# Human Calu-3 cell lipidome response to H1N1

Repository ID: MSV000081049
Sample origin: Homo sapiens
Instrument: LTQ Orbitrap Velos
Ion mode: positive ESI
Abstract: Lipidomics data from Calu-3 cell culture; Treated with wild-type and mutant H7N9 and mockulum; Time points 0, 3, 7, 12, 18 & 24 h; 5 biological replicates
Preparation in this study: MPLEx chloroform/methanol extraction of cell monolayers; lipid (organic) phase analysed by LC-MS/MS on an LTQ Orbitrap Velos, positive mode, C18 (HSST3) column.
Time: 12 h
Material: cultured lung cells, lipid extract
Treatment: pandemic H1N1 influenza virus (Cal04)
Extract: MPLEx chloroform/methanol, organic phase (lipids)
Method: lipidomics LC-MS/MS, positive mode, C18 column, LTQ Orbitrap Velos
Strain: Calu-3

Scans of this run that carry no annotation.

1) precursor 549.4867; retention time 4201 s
121.0687  12
123.0694  16
135.0856  23
137.1372  11
148.9843  14
151.1729  5
163.1154  8
165.0616  11
177.1155  6
193.1752  4
211.2180  40
219.2077  26
221.1675  15
237.1537  100
238.1596  5
239.1329  59
247.1855  16
265.1835  81
285.2827  7
293.2516  17
311.2669  5
313.2286  88
321.2999  13
475.5383  24
493.4814  8

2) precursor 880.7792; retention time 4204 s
184.0104  17
575.6200  4
576.5411  10
577.5947  10
578.6781  5
579.5907  6
597.5463  45
598.5629  100
599.5409  90
600.5210  56
601.5361  37
602.5548  5
603.5845  5
623.5341  19
624.5238  36
625.5660  43
626.5419  29
627.6635  21
863.9353  5
864.8914  6

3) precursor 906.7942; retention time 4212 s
124.9999  3
184.0729  100
185.0766  11
313.2526  3
602.5198  4
603.5270  5
604.5371  2
605.5419  3
624.5029  7
625.5092  7
626.5209  2
627.5218  2

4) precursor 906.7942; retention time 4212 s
183.9855  7
577.5681  5
596.5894  4
597.7202  3
598.7405  6
599.6129  8
600.5284  8
601.5468  9
602.5823  6
603.5959  6
604.5381  5
622.6559  7
623.5483  41
624.5658  100
625.5642  71
626.5766  48
627.5350  28
628.5557  4
649.6127  5
650.6121  10
651.6764  10
652.5658  4
653.6913  3
889.8790  7
890.9741  6

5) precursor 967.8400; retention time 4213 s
529.4140  16
541.5936  15
563.4891  14
574.8620  19
633.5366  17
637.8245  21
639.6038  19
644.7476  19
655.5790  30
659.5325  16
661.7515  16
675.5568  15
681.5410  16
685.5317  26
686.5756  40
701.8575  16
711.7622  23
754.0072  16
768.9160  18
797.7029  30
865.6323  21
907.3531  24
908.0571  43
920.8865  29
926.4811  30
945.4290  14
949.3365  100
950.1228  91

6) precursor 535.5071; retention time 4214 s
123.0565  22
127.1042  15
149.1741  12
163.1819  28
165.1100  13
225.1412  100
237.1014  38
245.2317  48
263.3018  99
289.2960  49
307.1306  9
367.3697  54
409.1503  35
452.1243  32
453.8163  22
462.5226  19
479.2860  35
479.9256  20
516.0847  9
517.3466  24
533.6933  59

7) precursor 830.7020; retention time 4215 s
183.9833  100
185.1041  4
565.3397  9
572.5385  14
812.5092  13
813.8180  5
818.5702  3

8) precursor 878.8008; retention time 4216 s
95.0857  2
146.9818  11
184.0729  100
604.5319  2
605.5385  3
673.6476  5
695.6258  4
819.6225  11

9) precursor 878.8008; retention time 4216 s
183.9842  9
553.9291  4
571.5580  3
573.5793  6
575.5973  5
576.6110  6
577.6876  8
578.6495  13
579.6145  19
580.6354  10
581.5331  6
595.4979  6
597.4797  24
599.6414  21
603.6104  6
604.6732  8
605.6174  11
606.6377  3
607.5273  4
623.4708  32
625.6193  9
673.6122  3
695.6323  2
819.6238  100
820.7172  3
843.6544  3
861.0067  2
861.8220  20

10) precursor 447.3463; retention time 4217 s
132.9593  10
141.1800  77
155.1172  5
191.1611  12
268.1769  18
273.3364  9
288.0887  11
289.1965  100
307.2063  33
323.0392  20
362.0029  9
390.1932  7
397.3018  16
429.4865  54
430.2776  7
431.1809  8

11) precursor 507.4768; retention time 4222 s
109.1284  8
111.1421  5
121.1305  10
135.0940  15
137.0977  12
149.1864  6
151.1128  3
163.0768  6
165.1901  6
169.1543  11
177.2262  8
191.1992  5
193.1458  3
205.2451  7
219.2013  6
221.1880  3
225.2461  18
233.2729  3
237.2755  11
241.2280  4
247.1992  6
265.2680  7
267.2318  4
289.1930  47
307.3646  100
323.2993  7
335.3584  5
489.3617  3

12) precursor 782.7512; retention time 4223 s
184.0952  11
383.1742  12
392.4437  14
393.3215  5
421.0164  9
436.4681  6
495.5630  14
500.5576  5
509.4941  38
523.5121  23
524.3955  11
528.3585  9
529.4480  5
532.5935  7
537.5348  44
551.6471  12
554.3922  9
599.6322  21
641.5546  7
648.3483  7
712.9602  5
722.4496  5
723.5850  100
741.0524  9
762.3417  7
764.8354  46
765.6864  11
766.3771  10

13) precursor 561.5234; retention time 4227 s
121.0779  8
123.0497  12
135.1260  22
137.1292  9
149.0554  17
163.0453  10
165.1434  7
177.1032  13
183.1874  5
191.1686  5
193.2330  7
221.2174  4
224.2404  5
235.1332  5
237.1545  9
245.2848  4
247.2904  7
251.2093  5
263.2748  7
279.2908  14
281.2514  5
289.2723  30
293.1551  5
295.2582  9
305.3162  10
307.2781  100
319.2341  9
321.1647  4

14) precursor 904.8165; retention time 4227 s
95.0854  6
97.1010  3
109.1009  3
121.1013  3
123.1167  2
124.9997  4
149.1319  2
184.0730  100
239.2356  2
265.2533  3
266.2566  2
603.5342  5
604.5364  15
605.5411  15
606.5463  3
631.5509  2

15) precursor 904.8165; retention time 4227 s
537.5693  24
538.6390  26
563.5858  9
565.6229  32
566.6515  53
573.5618  11
577.5941  9
578.5538  10
579.5406  17
580.5563  8
591.6746  18
592.5924  46
599.5955  23
601.6325  8
602.5715  8
603.5944  36
604.5803  100
605.5728  87
621.5344  25
623.4490  36
625.6306  13
631.6130  9
649.5788  48
651.6123  10
677.6835  8
845.7825  12
869.8269  8
887.8225  96

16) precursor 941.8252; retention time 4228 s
219.2774  12
275.3380  18
293.2543  15
295.1129  14
307.3546  14
353.4365  9
395.3428  8
520.6656  8
581.7542  23
589.6609  34
602.5133  20
615.5024  9
616.8643  17
618.5271  17
641.6412  10
657.5098  19
659.5178  16
660.6392  18
661.7889  10
669.8482  29
672.3468  14
686.7194  19
699.5143  8
782.9718  14
854.0510  15
878.9436  14
923.8126  32
924.8843  100

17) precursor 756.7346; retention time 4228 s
106.8805  9
184.0730  100
297.8207  7
360.6862  6
365.2981  6
367.3185  10
387.1299  7
393.3336  8
394.2255  7
503.1474  5
506.3488  7
514.0696  7
584.0325  7
703.3945  7

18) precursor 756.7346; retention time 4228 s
184.1355  35
264.2483  7
340.2595  16
364.3397  18
390.3247  29
392.3349  29
393.4250  17
407.4265  9
469.6764  7
482.7575  21
483.4657  20
499.4211  10
502.3994  14
510.4705  7
514.3306  14
515.3088  13
546.7074  11
562.8843  11
650.1962  8
681.5833  8
697.2578  25
698.9982  16
700.0154  8
714.6171  11
721.7139  7
738.7756  100
739.7571  31
747.4594  10

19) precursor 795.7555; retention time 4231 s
183.9379  8
319.3143  8
395.4799  7
479.5247  13
495.3016  34
515.6936  10
521.8865  41
522.5488  7
524.8193  21
527.7625  5
535.8483  12
539.7540  4
541.5490  26
551.6855  20
552.7500  5
571.2961  9
606.6034  7
614.9478  11
615.6093  23
633.4519  8
650.6240  17
688.9607  8
697.7253  6
736.6492  32
751.7384  9
777.7195  31
780.0421  9
795.7457  100

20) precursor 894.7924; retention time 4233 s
204.1861  16
384.3047  22
453.3137  25
548.9314  24
549.6295  51
564.7502  35
571.7216  19
586.6367  14
588.5426  20
591.6088  35
597.6768  23
598.4745  14
611.5395  36
612.6436  100
613.6859  58
614.6266  50
623.6360  53
626.7921  30
637.8038  15
638.6577  82
639.5454  21
640.2734  17
653.6852  55
782.6642  17
831.6293  22
835.3745  20
836.6705  20
877.8816  87

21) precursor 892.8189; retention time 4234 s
313.3427  20
536.8492  16
561.6981  48
562.6417  100
563.6013  15
564.7115  31
576.6334  25
592.6006  24
593.6697  20
597.4903  20
599.6803  29
609.5861  25
610.6543  25
611.6860  82
612.7061  49
613.6948  32
614.6542  15
623.5785  23
625.6882  38
637.6907  31
638.6832  14
649.6812  17
650.6410  95
651.5972  28
652.6108  33
794.7559  14
874.9514  64
875.8732  39

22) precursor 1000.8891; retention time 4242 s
287.1154  15
291.3611  11
545.2383  21
603.9391  55
604.5504  100
748.8026  77
763.0631  33
802.7601  27
880.9402  32
939.2665  42
942.0243  46
956.1512  16
964.9358  66
970.7506  16
982.1019  56
985.0431  18

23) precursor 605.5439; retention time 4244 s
135.0949  6
137.0688  4
149.1011  7
151.1048  6
163.1707  6
165.1363  5
177.1702  4
237.2617  3
239.2289  6
247.2625  24
248.2406  17
249.2184  6
265.2424  100
266.2663  80
267.2689  31
293.3025  17
321.2907  23
322.3089  23
323.3277  10
339.3822  12
340.3274  16
341.3837  11
349.3369  4
530.5852  20
531.5593  15
548.5665  6
549.7080  4

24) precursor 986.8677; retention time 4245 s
265.0468  20
341.7069  22
561.8333  14
603.7498  22
604.6556  47
606.5529  14
672.6110  14
676.7150  16
677.6741  23
688.4460  14
703.5876  29
720.8386  26
732.1282  31
733.5802  49
791.3053  44
846.7374  39
867.5371  22
903.8077  49
925.9724  43
927.2711  18
948.8129  19
950.8336  33
954.5869  42
958.3333  17
959.1644  35
968.1281  73
969.3894  100
970.0237  31

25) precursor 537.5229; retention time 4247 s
169.1963  59
224.9396  50
227.1212  67
263.2727  100
296.3347  44
375.9562  58
379.3867  83
519.9555  54

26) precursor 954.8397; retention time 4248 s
289.3419  3
339.3463  4
574.8565  3
577.5823  6
601.6423  9
603.7539  6
605.4525  8
606.7017  10
607.7268  9
626.6970  3
627.6735  8
629.6632  9
630.7245  5
631.6082  20
632.6486  27
633.5952  18
652.8196  7
653.7256  11
654.6358  6
655.6121  30
657.6639  7
672.6360  3
683.5838  4
894.6884  5
919.9310  8
936.2114  9
937.8733  100
939.0773  4

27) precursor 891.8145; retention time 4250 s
281.3293  2
293.2477  7
311.2228  25
367.2669  2
535.6884  3
561.5100  3
563.5894  100
564.6003  5
575.5321  4
592.6343  3
609.6014  25
610.3084  4
635.6683  8
649.6108  12
651.6907  8
821.9200  2
873.8589  11
891.8063  47

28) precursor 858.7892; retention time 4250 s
281.3232  3
385.7935  2
457.5465  2
519.5166  2
529.6221  16
531.3683  2
547.7474  5
557.5718  5
575.5024  6
577.6674  34
603.5807  100
604.5349  8
605.7787  3
841.9080  15

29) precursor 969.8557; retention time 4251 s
295.3429  8
309.2299  9
611.8030  9
627.7039  18
638.5007  8
653.8656  15
657.5649  11
665.2107  10
669.5182  18
670.2335  9
672.6587  8
687.4865  10
699.8187  9
700.5880  12
701.8936  14
731.6228  13
783.6349  12
886.9397  12
893.9365  8
910.0811  8
912.7264  11
924.2435  9
925.8887  9
934.1830  9
941.9578  20
951.3107  27
952.0679  100
952.9240  18

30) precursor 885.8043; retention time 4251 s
247.2181  2
313.2965  3
339.3645  3
341.3199  3
527.6345  6
529.6268  12
545.6328  4
547.6298  4
555.5865  9
573.5985  9
575.7056  4
601.5797  49
602.5469  3
603.5494  100
604.6489  2
605.6161  3
611.6281  2
617.6320  3
621.6598  3
629.5983  47
630.5387  3
631.6678  5
645.7399  3
867.8689  27
868.9698  6

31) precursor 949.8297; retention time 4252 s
226.1888  23
305.0652  36
477.3891  22
492.3575  13
525.5577  45
578.6031  18
588.7990  19
611.9745  71
658.8116  38
665.5458  57
666.5928  29
667.5615  38
678.4994  23
685.7743  18
706.2317  16
723.9791  18
888.6589  54
904.1449  60
931.8076  100

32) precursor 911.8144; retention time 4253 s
339.3368  3
527.6222  3
545.6261  6
555.6019  10
573.5811  10
599.5599  2
601.5800  34
602.7206  2
603.6437  2
615.6144  2
617.6486  2
627.6311  10
629.0129  4
629.6235  100
630.7302  3
631.6233  8
645.6593  2
647.6554  3
655.5988  7
657.6635  5
671.7688  2
813.9207  3
893.8760  34
894.9313  3

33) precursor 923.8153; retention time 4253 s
283.2029  14
289.3389  11
389.0211  10
430.3806  24
479.6741  14
549.7987  11
555.5936  12
559.4806  11
577.6776  10
579.6004  16
591.6818  18
593.6832  20
639.5392  72
640.5293  31
641.5953  50
655.8067  25
667.5236  21
695.7015  12
729.8181  11
736.6211  22
783.6017  22
809.8568  13
825.7161  14
840.0587  42
852.7933  15
881.1317  19
905.9178  100
907.0731  11

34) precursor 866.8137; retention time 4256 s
239.1880  9
311.3644  46
312.2166  22
369.3422  10
527.5635  10
529.4590  13
536.4246  10
537.6384  75
538.5131  100
539.4656  16
552.5792  12
565.6278  13
566.6593  43
567.5830  51
577.6085  17
578.5801  48
579.6959  38
592.4489  35
593.6486  41
594.5706  14
606.9995  8
607.7921  8
609.6121  16
610.5936  46
624.6394  23
625.6598  13
848.8926  11
849.9135  20

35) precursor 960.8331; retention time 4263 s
311.2142  5
599.5983  6
600.6276  4
611.5955  7
613.6600  14
615.6288  24
621.6564  9
622.8145  6
624.5811  6
625.6901  10
626.6323  7
628.6212  5
639.6305  10
649.6031  26
650.5457  15
651.7579  15
652.9438  5
653.7092  13
654.6121  11
675.6527  11
676.8051  7
677.5836  63
678.5938  33
679.6812  17
703.7738  8
925.9724  10
942.9250  7
943.8778  100

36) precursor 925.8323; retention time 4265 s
310.3195  37
445.4401  70
493.4200  54
629.6747  39
640.7081  34
644.6635  39
645.7219  57
655.8743  66
671.8580  100
673.5321  13
683.4441  82
799.3669  56
884.1110  96
907.7678  32

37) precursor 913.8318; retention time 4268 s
290.2881  8
315.3522  8
342.3852  8
372.2876  11
529.5265  8
535.6618  8
554.6011  16
563.5784  8
564.6787  12
580.6978  16
603.5808  8
613.5536  11
627.7524  13
628.5901  89
629.6705  60
630.6283  16
631.6539  41
633.8237  8
654.5667  9
656.6752  38
657.7177  53
659.6410  7
676.6953  8
800.8022  8
801.7224  8
894.7596  12
895.9535  100
896.9459  61

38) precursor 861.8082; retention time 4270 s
264.2009  12
357.0504  7
457.2964  10
506.2004  16
535.2533  19
549.5346  17
565.6434  14
577.6068  45
579.7501  37
604.6570  100
605.8132  25
619.5594  14
844.5447  46
846.8148  10

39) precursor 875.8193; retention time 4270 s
367.2399  16
483.3964  9
492.5086  5
532.9349  11
535.5810  13
575.5947  15
576.5686  38
578.5236  18
590.7302  11
591.5054  14
592.7198  20
602.8060  34
603.4407  21
604.6949  28
606.6796  22
618.7745  18
619.6617  15
633.6207  23
651.5477  37
677.6366  7
713.7780  7
746.7756  11
783.7473  9
835.8116  31
840.5319  8
841.7830  12
857.6337  54
858.8785  100

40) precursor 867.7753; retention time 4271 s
287.2286  5
288.3070  4
296.1998  3
313.3439  24
314.2145  8
369.3441  6
370.3121  5
371.3611  5
512.5157  2
536.7280  3
537.5596  68
538.5736  100
539.2158  3
563.6024  9
564.5750  12
585.5664  3
586.6221  8
600.5968  2
611.6129  33
612.5970  83
625.6335  12
626.5903  35
627.6484  11
628.6416  27
639.6661  3
640.6567  9
784.8574  3
850.7562  32

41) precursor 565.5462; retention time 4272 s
125.0631  27
135.0894  38
136.1135  16
137.0600  55
150.1595  23
151.9917  22
163.1817  19
164.1908  16
165.0807  36
169.1405  61
170.1187  17
177.1486  13
193.0739  23
197.2490  22
207.1123  25
225.2565  22
226.2077  17
254.3162  27
267.2618  29
281.3112  31
282.2884  100
290.3545  62
297.3447  33
307.3828  34
308.3506  46
309.3291  52
445.8045  15
555.1068  26

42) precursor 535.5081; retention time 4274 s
109.0808  7
121.0587  13
123.1300  14
127.0638  18
135.0630  15
137.1052  13
141.1833  8
149.1142  21
151.0656  7
155.1707  12
163.1080  13
165.0575  10
169.1686  10
179.1227  13
183.1964  8
191.1861  10
205.2327  12
219.1349  17
225.2346  12
237.2983  9
269.2888  9
279.2712  11
281.2810  46
289.3030  68
295.2901  17
297.2783  6
307.2459  100
517.4952  7

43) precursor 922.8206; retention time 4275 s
329.2083  8
478.5232  23
536.5759  8
565.5546  15
577.8983  7
591.7305  5
598.4232  15
611.7924  10
612.3945  13
613.5877  23
615.6996  28
625.7307  17
626.6016  12
636.2068  4
637.6954  44
638.7007  8
639.6984  100
640.7087  28
641.7176  41
643.6609  18
651.5728  21
655.6416  15
665.6328  5
668.7316  10
681.6830  5
700.6477  6
879.2456  12
920.9846  6

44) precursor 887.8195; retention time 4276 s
225.2127  2
279.2968  4
575.6265  6
577.6187  19
579.7374  3
590.7209  3
601.4570  3
603.5303  13
604.6979  4
605.5896  26
606.8278  5
613.6369  3
631.5984  100
632.5582  7
636.3939  3
649.3145  5
659.7411  2
731.6567  4
813.9321  4
833.9899  7
869.8846  17
870.7880  38
876.9507  5

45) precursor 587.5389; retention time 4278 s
135.0997  10
136.9889  14
149.0334  12
163.1360  18
165.1124  9
177.0799  10
191.1448  14
205.2068  13
219.1883  9
233.2253  10
245.2148  11
263.2056  9
289.3092  53
305.1467  16
307.2627  100
319.2574  26
321.2793  16
361.3546  11
431.4218  8
433.4176  11
447.4976  10
461.5080  10
475.4999  13
489.5899  10
529.5062  50
531.5667  14
569.4751  25
570.6445  11

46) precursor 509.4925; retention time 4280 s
111.0586  5
113.1373  27
123.0881  2
127.1233  24
141.1420  22
155.2024  21
169.2131  31
179.1872  7
193.2371  5
225.1694  26
235.1942  2
253.2315  21
264.1022  2
269.2963  23
281.2773  100
282.3159  5
449.3544  2
451.0539  4
474.0067  4
491.5047  10
501.3582  3

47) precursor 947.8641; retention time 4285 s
327.3321  8
442.2770  7
547.5203  8
567.6160  7
577.6456  30
579.6799  7
603.7048  10
605.5846  68
610.6113  12
615.0920  9
617.6224  11
620.0232  7
631.8290  9
634.4165  8
637.3687  7
638.2241  7
652.8370  11
664.6893  10
665.7115  24
666.4093  11
678.0052  15
704.7183  6
887.8746  43
902.8713  10
919.9037  7
930.3801  32
931.1599  19
947.8752  100

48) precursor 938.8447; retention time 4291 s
580.6638  7
591.5576  17
592.6208  20
593.5587  20
600.8015  8
601.5833  11
603.5194  7
605.7139  7
625.7925  13
626.7339  24
627.6616  47
628.5619  17
629.5842  26
639.5804  9
652.5993  13
653.6118  23
654.6484  73
655.5881  100
656.6711  43
657.7185  33
680.6584  6
681.6561  17
878.8114  6
893.8469  6
901.1707  5
920.2321  11
921.0051  21
921.9662  93

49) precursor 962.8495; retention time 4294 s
599.4778  6
615.6038  8
617.7355  96
623.5361  32
624.4677  7
625.5176  20
626.7089  39
627.6171  8
635.5768  16
651.0319  7
651.7261  44
652.4870  29
653.5734  30
654.5864  21
657.7699  11
658.7136  6
663.6665  8
677.6268  14
679.6058  100
680.6173  66
681.7241  33
682.7101  25
705.8452  9
706.6566  8
708.7860  17
944.3180  6
945.2808  12
945.9078  98

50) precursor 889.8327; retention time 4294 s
236.8120  4
459.6657  5
530.5813  11
540.5534  9
552.9287  8
557.7720  10
558.6851  5
559.7318  15
576.5904  13
577.5295  11
578.7322  19
579.7419  8
603.5559  21
604.6937  100
605.7662  79
606.6105  32
607.5603  45
609.0403  6
631.7538  6
632.6190  38
633.6758  90
634.9353  9
648.7245  5
660.7225  7
665.6093  5
845.8755  5
871.9512  47
872.9177  4

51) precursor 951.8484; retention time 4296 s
222.9645  8
359.2932  42
373.2153  25
511.8739  15
545.5188  56
615.5631  37
619.4852  28
637.6351  52
640.7716  27
653.6794  65
655.7603  42
658.2033  35
667.7864  67
669.5743  14
682.2610  10
696.9613  59
697.7451  73
699.6139  59
737.7301  68
753.9323  14
755.3877  58
840.0613  100
846.7675  22
926.9043  31
931.0293  53
934.1606  38
